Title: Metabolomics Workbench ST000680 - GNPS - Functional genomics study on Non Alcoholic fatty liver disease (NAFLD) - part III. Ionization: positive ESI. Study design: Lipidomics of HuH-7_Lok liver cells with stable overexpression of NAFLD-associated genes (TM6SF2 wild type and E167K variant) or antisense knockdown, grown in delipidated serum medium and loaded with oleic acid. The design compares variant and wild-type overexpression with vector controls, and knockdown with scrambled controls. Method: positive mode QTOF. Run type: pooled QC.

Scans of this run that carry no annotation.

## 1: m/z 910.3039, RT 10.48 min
strong (>30%): 910.2971
medium (5-30%): 605.8420 606.8567 608.8517 609.8721 610.8848 905.7540 905.7790
weak (<5%): 102.1311 339.2818 356.0724 431.0721 537.4810 604.8212 607.8366 607.8550 608.8747 609.8459 623.5255 626.5036 627.5462 817.5074

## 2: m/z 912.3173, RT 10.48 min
strong (>30%): 912.3152
medium (5-30%): 565.5012 591.5322 607.8471 608.8569 609.8705 610.8708 611.8882 625.5189 894.8684 895.7855
weak (<5%): 264.2654 269.2285 608.8842 610.9044 612.8970 613.5319 614.6123 627.5248 630.6297 639.5360 909.3774

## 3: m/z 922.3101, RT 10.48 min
strong (>30%): 922.2988
weak (<5%): 577.5103 577.5466 613.8879 614.8926 615.8871 615.9175 616.9047 617.9115 625.5219 633.8431 634.8468 905.3417 905.7197

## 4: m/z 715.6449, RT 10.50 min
strong (>30%): 369.3515 370.3554

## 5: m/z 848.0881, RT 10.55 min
strong (>30%): 551.4865 551.5156 575.4852 575.5066 576.5068 577.5235
medium (5-30%): 547.4720 548.4678 549.4807 549.4979 550.4971 573.5114 574.4810 577.5075 579.5141 579.5433 602.5118 603.5412 830.8101 831.7289
weak (<5%): 846.0109

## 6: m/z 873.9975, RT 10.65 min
strong (>30%): 575.4974 576.5045 600.5061 856.7490
medium (5-30%): 369.3502 552.5019 573.4774 574.4890 574.5934 577.5171 578.5142 578.5400 591.5368 599.5029 601.5151 602.5282 603.5399 617.5436 838.7153
weak (<5%): 337.2748 786.6172

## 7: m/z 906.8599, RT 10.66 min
strong (>30%): 603.5259 604.5297 605.5365 606.5443 607.5496 608.5620
medium (5-30%): 576.5072 577.5076 602.5211 609.5645 632.5657 633.5677 889.8102
weak (<5%): 631.5579 871.7923

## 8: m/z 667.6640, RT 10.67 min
strong (>30%): 369.3514 370.3551
weak (<5%): 161.1325

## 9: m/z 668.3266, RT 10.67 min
strong (>30%): 369.3517 370.3549 371.3586

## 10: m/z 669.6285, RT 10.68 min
strong (>30%): 370.3541 371.3579 372.3593 669.6279
medium (5-30%): 369.3519

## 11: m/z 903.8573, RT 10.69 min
strong (>30%): 602.5231 603.5350 604.5383 606.5540
medium (5-30%): 601.5204 605.5502 630.5551 886.7952

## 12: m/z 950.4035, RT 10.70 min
strong (>30%): 645.9449 950.4141
medium (5-30%): 605.5485 613.8712 613.8983 651.5358
weak (<5%): 301.1499 575.4911 614.8775 614.9092 627.5369 629.5472 629.5701 631.5825 644.9235 644.9518 646.9449 649.5576 655.5391 672.5677 677.5697 677.5982

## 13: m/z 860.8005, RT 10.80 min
strong (>30%): 561.5299 563.5435 587.5452
medium (5-30%): 537.5262 559.4974 561.4722 573.4790 575.4915 575.5173 587.5157 589.5541 601.5009 601.5301 603.5505 843.6267 843.7087 843.7661 843.7925 843.8436 857.7643
weak (<5%): 589.5791 604.5709

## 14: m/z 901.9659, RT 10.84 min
strong (>30%): 601.5146 602.5218 603.5384 604.5357
medium (5-30%): 578.5167 580.5374 599.5001 600.5065 601.5444 602.6302 605.5491 628.5336 884.7899
weak (<5%): 339.2780 602.6071 627.5341 884.8859

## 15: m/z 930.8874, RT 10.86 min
strong (>30%): 601.5207 603.5364 629.5518 631.5669 633.5830
medium (5-30%): 575.5016 605.5498 657.5828 913.8237

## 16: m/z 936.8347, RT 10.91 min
strong (>30%): 88.1121
medium (5-30%): 591.5726 625.5025 919.7893
weak (<5%): 623.5183 933.8132

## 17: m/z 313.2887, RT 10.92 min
strong (>30%): 91.0553 149.0219 313.2856
medium (5-30%): 95.0850 109.1051 123.1123 189.1639 203.1739 205.0845 215.1725
weak (<5%): 107.0826 119.0907 121.1108 217.1963

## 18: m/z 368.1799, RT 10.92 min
strong (>30%): 88.1127 89.1145
medium (5-30%): 90.1221 102.1233 161.1343 201.1571 203.1790 273.2480 368.1786
weak (<5%): 273.2577

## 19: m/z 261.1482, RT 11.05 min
strong (>30%): 98.9725 158.9960
medium (5-30%): 242.9689

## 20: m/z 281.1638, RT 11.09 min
strong (>30%): 149.0228 150.0265 151.0276
medium (5-30%): 206.0878 207.0926
weak (<5%): 121.0281 122.0308 205.0865

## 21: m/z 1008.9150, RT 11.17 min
strong (>30%): 663.6299
medium (5-30%): 311.2418 599.5143 623.5040 651.5499 661.6190 687.6148 687.6413 689.6229 709.6100 711.6373 735.6100 735.6437 926.8242 991.8594 991.8997
weak (<5%): 623.4785 625.5348 651.5101 689.6641 711.6108 973.8635

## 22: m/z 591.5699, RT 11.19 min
strong (>30%): 591.5696
medium (5-30%): 574.4069
weak (<5%): 57.0320 57.0698 85.1043 121.0660 127.1511 133.0872 177.1059 209.1185 248.2030 292.2252 292.2389 448.2441

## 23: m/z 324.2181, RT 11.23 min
strong (>30%): 149.0218 205.0823 279.1549
medium (5-30%): 307.1769

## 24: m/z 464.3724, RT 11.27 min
strong (>30%): 74.0980 464.3669
medium (5-30%): 343.0101 431.1007 447.3991

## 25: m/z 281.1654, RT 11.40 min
strong (>30%): 149.0231 150.0259 151.0277 281.1660
medium (5-30%): 121.0292 205.0863 206.0889 207.0921

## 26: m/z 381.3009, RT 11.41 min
strong (>30%): 102.1279 103.1301
weak (<5%): 60.0835

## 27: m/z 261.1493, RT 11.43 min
strong (>30%): 98.9730 98.9827 99.9741 141.0025 141.0394 159.0017 201.0725
medium (5-30%): 160.0365

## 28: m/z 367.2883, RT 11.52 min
strong (>30%): 88.1125 89.1155

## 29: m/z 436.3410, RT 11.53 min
strong (>30%): 149.0232 261.0414 377.1301 391.2835 436.3348
medium (5-30%): 167.0302 217.0535 391.3030 395.1196 419.3123 419.3499
weak (<5%): 88.1142 261.1537 263.0563 279.1689 376.1434 378.1334

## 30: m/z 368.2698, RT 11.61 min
strong (>30%): 88.1127 89.1155 368.2690
medium (5-30%): 90.1196 323.3160

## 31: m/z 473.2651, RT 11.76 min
strong (>30%): 473.2648
medium (5-30%): 59.0622 413.2664
weak (<5%): 88.1132 210.9980 211.0040 226.9952 301.1414 301.1542 308.9890 322.8600 344.9076 357.1395 368.8859 378.9141 385.0297 387.8806 412.9012 414.2660 415.2711 429.0085 455.8873

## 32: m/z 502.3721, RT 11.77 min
strong (>30%): 485.3485 502.3740
medium (5-30%): 88.1132 291.2350 359.2039
weak (<5%): 89.0597 121.0663 133.0845 165.0889 177.1150 247.2055 301.1394 335.2573 397.9058 467.3285 500.7673
